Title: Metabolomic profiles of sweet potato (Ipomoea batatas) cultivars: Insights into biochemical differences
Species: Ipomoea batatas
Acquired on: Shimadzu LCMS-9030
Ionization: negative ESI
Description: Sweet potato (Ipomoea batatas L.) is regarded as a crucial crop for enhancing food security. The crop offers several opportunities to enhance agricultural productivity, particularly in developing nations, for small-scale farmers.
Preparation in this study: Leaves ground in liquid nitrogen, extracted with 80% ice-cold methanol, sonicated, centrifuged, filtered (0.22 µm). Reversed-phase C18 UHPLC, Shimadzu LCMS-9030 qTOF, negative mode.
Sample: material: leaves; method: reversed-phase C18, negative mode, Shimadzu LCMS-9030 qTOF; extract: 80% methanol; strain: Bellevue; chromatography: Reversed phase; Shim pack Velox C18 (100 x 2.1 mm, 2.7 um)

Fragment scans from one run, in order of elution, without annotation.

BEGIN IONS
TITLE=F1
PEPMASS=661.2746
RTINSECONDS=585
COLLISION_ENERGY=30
152.9959 81
171.0058 100
255.2341 47
433.2350 58
661.2729 54
END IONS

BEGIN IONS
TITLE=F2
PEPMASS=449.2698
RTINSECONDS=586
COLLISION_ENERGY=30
281.2488 100
END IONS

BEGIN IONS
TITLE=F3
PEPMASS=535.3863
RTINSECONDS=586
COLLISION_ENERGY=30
489.3771 100
END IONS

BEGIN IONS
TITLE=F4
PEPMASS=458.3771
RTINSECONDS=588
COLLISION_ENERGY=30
223.8211 9
386.3163 100
458.3783 77
END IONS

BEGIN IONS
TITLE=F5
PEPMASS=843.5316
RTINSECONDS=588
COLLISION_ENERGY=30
843.5327 100
END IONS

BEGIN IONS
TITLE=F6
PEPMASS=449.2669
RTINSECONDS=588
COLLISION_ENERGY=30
281.2482 100
END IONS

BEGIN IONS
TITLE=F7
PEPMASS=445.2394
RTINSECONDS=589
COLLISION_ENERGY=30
277.2180 100
353.5732 20
END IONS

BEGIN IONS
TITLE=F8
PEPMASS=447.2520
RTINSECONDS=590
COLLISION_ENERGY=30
279.2334 100
END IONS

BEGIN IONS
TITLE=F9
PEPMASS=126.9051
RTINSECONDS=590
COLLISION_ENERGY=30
111.8755 100
END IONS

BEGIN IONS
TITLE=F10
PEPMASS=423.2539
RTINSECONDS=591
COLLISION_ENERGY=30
255.2319 100
303.5912 8
END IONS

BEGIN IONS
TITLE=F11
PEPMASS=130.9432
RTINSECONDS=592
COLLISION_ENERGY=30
100.9329 100
END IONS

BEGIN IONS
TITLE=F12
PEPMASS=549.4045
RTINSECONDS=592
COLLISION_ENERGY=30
154.5138 100
END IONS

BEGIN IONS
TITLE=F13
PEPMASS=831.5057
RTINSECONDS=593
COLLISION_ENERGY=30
681.2467 14
831.4991 100
END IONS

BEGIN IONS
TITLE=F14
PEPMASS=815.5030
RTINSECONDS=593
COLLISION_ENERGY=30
225.0072 3
815.5013 100
END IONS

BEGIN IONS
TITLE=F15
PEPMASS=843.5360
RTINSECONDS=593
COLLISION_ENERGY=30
843.5322 100
END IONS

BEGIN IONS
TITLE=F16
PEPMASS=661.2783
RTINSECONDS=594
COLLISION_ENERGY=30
152.9965 100
171.0058 49
344.1655 13
433.2324 79
661.2764 56
END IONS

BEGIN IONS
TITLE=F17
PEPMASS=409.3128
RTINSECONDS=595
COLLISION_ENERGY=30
409.3112 100
END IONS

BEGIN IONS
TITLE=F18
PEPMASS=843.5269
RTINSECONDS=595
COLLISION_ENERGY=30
843.5317 100
END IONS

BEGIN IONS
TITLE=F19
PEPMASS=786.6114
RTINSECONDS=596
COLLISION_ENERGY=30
382.3359 100
END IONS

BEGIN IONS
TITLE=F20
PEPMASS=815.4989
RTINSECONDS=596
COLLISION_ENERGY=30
815.5018 100
END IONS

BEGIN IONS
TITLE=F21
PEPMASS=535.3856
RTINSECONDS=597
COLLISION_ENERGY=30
489.3828 100
END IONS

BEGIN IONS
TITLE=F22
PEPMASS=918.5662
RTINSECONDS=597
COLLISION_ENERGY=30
100.9340 51
130.9435 100
END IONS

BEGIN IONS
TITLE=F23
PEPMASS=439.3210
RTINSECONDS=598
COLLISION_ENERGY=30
118.0408 18
439.3238 100
END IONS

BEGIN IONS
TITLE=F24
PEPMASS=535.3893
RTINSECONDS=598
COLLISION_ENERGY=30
489.3813 100
END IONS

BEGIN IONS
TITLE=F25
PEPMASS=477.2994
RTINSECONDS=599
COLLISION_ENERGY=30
309.2799 100
309.6548 6
END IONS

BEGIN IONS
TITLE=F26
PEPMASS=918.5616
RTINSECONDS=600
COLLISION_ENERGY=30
100.9323 24
130.9438 100
END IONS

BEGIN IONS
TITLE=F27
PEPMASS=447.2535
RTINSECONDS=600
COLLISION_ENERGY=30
279.2326 100
END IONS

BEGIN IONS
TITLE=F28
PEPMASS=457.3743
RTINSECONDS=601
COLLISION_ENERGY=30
313.2573 11
331.2717 6
385.3148 100
385.4737 4
457.3725 27
END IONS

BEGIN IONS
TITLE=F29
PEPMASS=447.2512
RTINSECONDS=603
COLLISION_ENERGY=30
279.2328 100
END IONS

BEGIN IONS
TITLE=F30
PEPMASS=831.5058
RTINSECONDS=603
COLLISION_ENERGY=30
831.5064 100
END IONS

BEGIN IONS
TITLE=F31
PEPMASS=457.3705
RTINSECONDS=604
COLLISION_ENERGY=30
313.2576 21
332.1206 4
385.3148 100
457.3697 20
END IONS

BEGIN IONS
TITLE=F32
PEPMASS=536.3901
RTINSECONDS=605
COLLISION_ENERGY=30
490.3850 100
END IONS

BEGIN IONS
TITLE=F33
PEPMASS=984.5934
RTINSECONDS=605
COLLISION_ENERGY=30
277.2165 69
278.2212 100
397.1365 94
END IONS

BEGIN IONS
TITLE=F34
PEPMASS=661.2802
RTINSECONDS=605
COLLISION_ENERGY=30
152.9961 79
171.0055 100
199.1348 29
255.2349 31
433.2325 29
569.2297 13
661.2818 26
END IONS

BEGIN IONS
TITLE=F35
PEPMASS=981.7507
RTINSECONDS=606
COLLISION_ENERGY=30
179.0562 6
235.0824 9
277.2174 100
287.0779 5
379.1254 45
397.1355 69
415.1475 12
657.3513 49
675.3606 34
935.5766 11
END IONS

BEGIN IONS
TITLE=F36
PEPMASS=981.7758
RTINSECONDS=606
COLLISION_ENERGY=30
179.0564 6
235.0821 8
277.2170 100
287.0790 5
379.1252 48
397.1360 87
415.1480 14
657.3508 48
675.3606 32
935.5786 10
END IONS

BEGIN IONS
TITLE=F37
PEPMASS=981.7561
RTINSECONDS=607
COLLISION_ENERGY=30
235.0837 6
277.2177 100
287.0776 5
305.0872 4
379.1259 50
397.1366 70
415.1464 10
657.3502 47
675.3606 32
935.5750 10
END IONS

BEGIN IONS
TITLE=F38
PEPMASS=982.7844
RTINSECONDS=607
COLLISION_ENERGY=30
277.2172 100
278.2209 39
379.1257 51
380.1285 19
397.1357 70
398.1395 30
657.3538 24
658.3555 40
675.3640 13
676.3647 26
END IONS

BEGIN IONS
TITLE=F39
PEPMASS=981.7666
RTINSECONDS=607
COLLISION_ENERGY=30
235.0824 5
277.2177 100
287.0788 6
305.0887 4
379.1257 46
397.1364 74
415.1472 9
657.3507 42
675.3625 25
935.5771 8
END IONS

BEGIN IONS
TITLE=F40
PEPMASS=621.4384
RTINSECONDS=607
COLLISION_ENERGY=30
132.1046 100
END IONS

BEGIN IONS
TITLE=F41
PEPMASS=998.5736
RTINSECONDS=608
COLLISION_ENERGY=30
130.9454 100
END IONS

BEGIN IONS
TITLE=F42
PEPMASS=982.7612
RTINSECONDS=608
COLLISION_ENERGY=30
277.2182 100
278.2208 47
379.1249 47
380.1292 19
397.1353 70
398.1388 30
657.3477 20
658.3540 37
675.3611 16
676.3624 24
END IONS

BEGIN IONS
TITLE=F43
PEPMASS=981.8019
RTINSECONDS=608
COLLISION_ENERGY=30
161.0449 5
235.0828 7
277.2177 100
305.0870 5
379.1255 39
397.1360 66
415.1461 12
657.3508 38
675.3604 22
935.5772 8
END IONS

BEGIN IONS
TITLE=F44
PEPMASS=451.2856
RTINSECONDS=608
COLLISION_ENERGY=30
283.2641 100
END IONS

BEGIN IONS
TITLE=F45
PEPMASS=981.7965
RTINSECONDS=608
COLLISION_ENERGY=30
161.0454 5
179.0558 4
235.0832 6
277.2176 100
379.1260 42
397.1357 68
415.1464 13
657.3505 40
675.3633 23
935.5756 9
END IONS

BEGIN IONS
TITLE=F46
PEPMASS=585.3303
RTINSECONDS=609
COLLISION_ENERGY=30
159.0848 100
END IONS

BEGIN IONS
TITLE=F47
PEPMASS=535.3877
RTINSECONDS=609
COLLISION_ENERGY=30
278.2206 100
END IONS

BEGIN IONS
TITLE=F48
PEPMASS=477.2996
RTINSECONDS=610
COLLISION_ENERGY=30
309.2804 100
309.3758 5
END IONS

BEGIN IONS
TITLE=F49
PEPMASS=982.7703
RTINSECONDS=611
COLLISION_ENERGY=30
277.2177 100
278.2209 53
379.1250 47
380.1291 16
397.1364 82
398.1397 24
657.3493 28
658.3561 46
676.3655 37
936.5798 14
END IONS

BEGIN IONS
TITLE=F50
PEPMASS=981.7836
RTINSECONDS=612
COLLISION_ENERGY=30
179.0560 5
235.0822 6
277.2174 100
287.0783 4
379.1261 46
397.1359 67
415.1460 12
657.3508 41
675.3624 29
935.5756 8
END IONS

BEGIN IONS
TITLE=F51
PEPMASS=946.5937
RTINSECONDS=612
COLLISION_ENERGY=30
100.9335 33
130.9442 100
END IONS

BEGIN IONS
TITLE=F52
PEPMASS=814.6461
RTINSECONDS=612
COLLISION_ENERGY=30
130.9448 35
245.2223 44
410.3654 100
592.2614 25
814.6470 91
END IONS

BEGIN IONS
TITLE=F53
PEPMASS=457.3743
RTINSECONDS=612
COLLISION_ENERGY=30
385.3154 100
457.3731 38
END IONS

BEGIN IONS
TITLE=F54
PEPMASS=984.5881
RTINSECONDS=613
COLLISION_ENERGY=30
255.0971 18
277.2176 68
278.2214 100
279.2231 36
398.1365 27
659.3547 70
END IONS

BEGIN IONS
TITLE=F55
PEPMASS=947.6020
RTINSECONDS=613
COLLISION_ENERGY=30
100.9333 49
130.9440 100
END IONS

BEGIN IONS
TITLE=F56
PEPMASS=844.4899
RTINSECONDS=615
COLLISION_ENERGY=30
100.9332 55
130.9438 100
477.3020 10
657.3551 13
END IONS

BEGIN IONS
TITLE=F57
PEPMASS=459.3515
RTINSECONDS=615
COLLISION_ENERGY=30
117.0351 66
459.3486 100
END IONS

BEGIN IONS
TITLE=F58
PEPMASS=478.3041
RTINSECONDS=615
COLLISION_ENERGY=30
309.2824 26
309.8036 6
310.2834 100
END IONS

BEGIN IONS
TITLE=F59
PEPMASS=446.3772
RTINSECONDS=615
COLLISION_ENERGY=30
163.0754 10
446.3774 100
END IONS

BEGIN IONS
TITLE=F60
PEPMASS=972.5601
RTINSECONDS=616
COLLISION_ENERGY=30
397.1351 13
972.5578 100
END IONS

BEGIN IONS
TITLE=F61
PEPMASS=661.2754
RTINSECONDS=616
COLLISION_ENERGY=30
152.9954 98
171.0059 100
433.2372 44
661.2702 25
END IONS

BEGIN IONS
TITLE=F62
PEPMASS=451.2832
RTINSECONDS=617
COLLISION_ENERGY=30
283.2639 100
END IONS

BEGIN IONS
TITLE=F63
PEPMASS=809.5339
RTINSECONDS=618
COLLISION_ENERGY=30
713.5474 62
809.5273 100
END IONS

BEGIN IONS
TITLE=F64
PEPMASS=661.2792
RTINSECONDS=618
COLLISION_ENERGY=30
152.9947 64
171.0058 100
255.2301 31
661.2756 42
END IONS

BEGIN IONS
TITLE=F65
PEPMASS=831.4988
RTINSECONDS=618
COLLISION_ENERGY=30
116.9278 9
241.0092 12
277.2173 10
391.2289 9
831.5048 100
END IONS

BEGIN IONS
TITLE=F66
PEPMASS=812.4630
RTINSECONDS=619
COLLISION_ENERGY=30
116.9332 17
616.4089 31
763.7930 15
776.4421 100
812.4661 57
END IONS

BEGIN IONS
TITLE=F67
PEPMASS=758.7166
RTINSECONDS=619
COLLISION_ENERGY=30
113.0238 4
119.0348 6
179.0563 7
271.2285 4
532.4754 40
550.4839 19
712.5388 100
END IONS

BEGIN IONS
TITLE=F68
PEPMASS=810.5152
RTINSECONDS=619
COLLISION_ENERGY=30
122.8676 23
810.5174 100
END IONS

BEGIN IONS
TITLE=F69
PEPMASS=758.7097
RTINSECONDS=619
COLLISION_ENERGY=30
113.0240 3
119.0347 5
179.0560 6
532.4750 37
550.4861 17
712.5397 100
712.6868 3
END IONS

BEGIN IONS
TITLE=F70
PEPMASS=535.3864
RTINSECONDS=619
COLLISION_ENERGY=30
489.3787 100
END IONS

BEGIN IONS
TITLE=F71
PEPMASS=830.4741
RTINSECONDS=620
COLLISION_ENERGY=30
116.9282 100
END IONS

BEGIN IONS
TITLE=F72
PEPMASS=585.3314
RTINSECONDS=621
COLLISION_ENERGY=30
159.0842 100
END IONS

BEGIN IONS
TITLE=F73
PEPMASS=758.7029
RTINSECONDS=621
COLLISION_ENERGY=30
101.0239 3
113.0241 3
119.0348 6
179.0561 5
532.4745 34
550.4854 15
712.5388 100
712.6834 3
712.7164 4
END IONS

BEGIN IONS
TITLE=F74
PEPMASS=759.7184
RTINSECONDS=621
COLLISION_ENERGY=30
101.0239 4
113.0241 4
119.0345 4
179.0555 4
532.4739 7
533.4780 31
551.4865 15
712.5375 5
713.5419 100
713.7095 4
END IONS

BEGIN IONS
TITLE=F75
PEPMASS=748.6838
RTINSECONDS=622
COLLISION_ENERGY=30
101.0246 4
119.0344 6
179.0557 5
532.4763 26
550.4846 10
712.5392 100
END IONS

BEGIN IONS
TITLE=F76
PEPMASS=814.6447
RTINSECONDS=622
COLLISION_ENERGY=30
410.3663 100
814.6445 82
END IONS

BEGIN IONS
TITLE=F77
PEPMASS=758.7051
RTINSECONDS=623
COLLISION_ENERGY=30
101.0241 4
113.0243 4
119.0343 6
143.0343 3
179.0555 6
532.4752 40
550.4850 15
712.5391 100
712.7087 4
END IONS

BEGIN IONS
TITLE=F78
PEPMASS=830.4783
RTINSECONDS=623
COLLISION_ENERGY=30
116.9278 100
END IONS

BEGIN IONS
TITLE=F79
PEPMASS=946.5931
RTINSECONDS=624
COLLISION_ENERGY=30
130.9447 100
742.5257 12
872.1367 10
END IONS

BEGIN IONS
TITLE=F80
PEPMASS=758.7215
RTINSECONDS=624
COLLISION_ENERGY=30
101.0239 3
119.0352 6
179.0557 8
271.2275 3
532.4748 42
550.4858 18
712.5387 100
712.6804 3
END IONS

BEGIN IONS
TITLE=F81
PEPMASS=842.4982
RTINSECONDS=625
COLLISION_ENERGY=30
128.9495 100
345.5540 14
END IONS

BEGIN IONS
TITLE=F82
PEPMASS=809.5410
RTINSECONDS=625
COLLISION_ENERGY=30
713.5339 100
END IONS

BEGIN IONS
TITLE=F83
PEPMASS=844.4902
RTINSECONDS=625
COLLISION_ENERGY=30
100.9332 46
130.9437 100
END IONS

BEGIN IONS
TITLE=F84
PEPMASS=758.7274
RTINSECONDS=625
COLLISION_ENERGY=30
101.0240 4
113.0243 5
119.0348 4
179.0560 7
271.2297 4
532.4748 39
550.4856 17
712.5392 100
712.6826 4
END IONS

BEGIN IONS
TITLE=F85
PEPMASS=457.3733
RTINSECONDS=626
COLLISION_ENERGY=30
385.3152 100
457.3737 17
END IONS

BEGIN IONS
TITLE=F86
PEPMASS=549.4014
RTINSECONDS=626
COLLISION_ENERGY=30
520.3386 100
END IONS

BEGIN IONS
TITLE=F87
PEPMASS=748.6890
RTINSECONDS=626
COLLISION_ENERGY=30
101.0239 4
113.0234 3
119.0342 4
179.0561 7
532.4762 29
550.4824 11
712.5389 100
712.9711 3
END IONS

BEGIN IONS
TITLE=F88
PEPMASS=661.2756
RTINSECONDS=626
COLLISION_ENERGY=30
152.9955 93
171.0059 100
255.2341 26
433.2355 52
END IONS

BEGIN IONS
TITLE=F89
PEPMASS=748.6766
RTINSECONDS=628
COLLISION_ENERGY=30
119.0351 3
179.0554 6
424.7240 3
532.4740 22
550.4809 11
712.5383 100
END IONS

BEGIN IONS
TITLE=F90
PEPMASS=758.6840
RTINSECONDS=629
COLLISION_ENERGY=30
119.0345 5
143.0344 4
179.0562 6
532.4752 37
550.4860 16
712.5396 100
712.6784 3
END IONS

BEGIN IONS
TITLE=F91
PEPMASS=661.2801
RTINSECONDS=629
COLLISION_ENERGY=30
152.9958 81
171.0058 97
255.2304 100
279.2370 34
661.2766 68
END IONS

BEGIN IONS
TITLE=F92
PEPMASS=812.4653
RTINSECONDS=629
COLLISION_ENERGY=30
702.6978 16
776.4456 100
812.4614 98
END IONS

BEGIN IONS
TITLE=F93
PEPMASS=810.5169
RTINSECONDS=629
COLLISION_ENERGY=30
810.5242 100
END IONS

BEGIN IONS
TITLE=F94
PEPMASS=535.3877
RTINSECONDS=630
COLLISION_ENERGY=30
489.3838 100
END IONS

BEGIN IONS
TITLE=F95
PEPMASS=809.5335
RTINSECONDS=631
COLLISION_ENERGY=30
441.8050 21
809.5237 100
END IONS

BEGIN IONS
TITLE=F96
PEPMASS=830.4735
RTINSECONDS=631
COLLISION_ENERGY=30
116.9286 100
END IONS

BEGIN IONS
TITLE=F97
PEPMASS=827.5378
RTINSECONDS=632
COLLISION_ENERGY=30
112.9855 100
END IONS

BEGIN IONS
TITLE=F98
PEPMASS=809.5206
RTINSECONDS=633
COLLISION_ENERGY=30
365.9687 15
379.2840 66
548.6869 16
809.5181 100
END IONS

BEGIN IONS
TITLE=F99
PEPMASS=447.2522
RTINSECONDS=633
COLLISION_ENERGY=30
279.2333 100
END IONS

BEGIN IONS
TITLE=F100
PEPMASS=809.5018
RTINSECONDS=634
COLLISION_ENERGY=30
241.0070 98
379.2908 100
END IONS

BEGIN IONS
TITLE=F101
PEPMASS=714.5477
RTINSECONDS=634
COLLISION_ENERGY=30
279.2349 100
END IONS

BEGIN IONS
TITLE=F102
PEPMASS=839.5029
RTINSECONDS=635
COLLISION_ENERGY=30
839.5012 100
END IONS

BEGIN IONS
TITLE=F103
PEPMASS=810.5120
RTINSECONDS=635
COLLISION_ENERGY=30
810.5250 100
END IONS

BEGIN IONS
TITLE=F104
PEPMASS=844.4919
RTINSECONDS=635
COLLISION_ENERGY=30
100.9335 45
130.9437 100
END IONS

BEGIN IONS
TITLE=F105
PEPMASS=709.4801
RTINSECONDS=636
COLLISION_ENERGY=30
279.2317 100
END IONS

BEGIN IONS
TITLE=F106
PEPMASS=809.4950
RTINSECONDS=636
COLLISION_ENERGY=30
108.6461 73
379.2856 100
END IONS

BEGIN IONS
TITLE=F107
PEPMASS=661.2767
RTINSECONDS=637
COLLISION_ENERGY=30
152.9955 100
171.0054 68
255.2336 65
433.2365 100
END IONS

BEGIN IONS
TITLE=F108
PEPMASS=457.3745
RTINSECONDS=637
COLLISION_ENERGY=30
385.3134 100
457.3738 44
END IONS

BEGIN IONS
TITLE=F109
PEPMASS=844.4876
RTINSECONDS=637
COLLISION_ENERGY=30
100.9328 53
130.9434 100
575.3430 5
END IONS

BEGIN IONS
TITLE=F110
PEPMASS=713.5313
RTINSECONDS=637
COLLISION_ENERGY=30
113.0238 15
279.2329 100
283.2621 56
533.4788 38
END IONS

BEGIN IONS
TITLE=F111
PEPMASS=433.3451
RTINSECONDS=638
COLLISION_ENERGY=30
433.3486 100
END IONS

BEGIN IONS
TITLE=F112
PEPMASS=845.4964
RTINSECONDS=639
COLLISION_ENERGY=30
100.9337 45
130.9444 100
131.9455 46
END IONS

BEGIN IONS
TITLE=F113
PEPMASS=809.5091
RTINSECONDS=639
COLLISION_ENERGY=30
809.5231 100
END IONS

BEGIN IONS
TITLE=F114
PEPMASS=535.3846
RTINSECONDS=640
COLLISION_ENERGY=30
489.3803 100
END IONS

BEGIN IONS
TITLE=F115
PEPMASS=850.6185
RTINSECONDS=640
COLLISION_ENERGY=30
814.6426 100
850.6154 72
END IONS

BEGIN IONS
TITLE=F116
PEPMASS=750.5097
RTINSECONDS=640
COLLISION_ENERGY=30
712.5416 100
END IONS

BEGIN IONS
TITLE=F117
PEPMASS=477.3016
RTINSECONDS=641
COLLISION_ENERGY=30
101.3728 5
309.2808 100
END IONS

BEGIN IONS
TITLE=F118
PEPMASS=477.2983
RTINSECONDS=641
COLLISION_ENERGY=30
249.6032 4
309.2800 100
END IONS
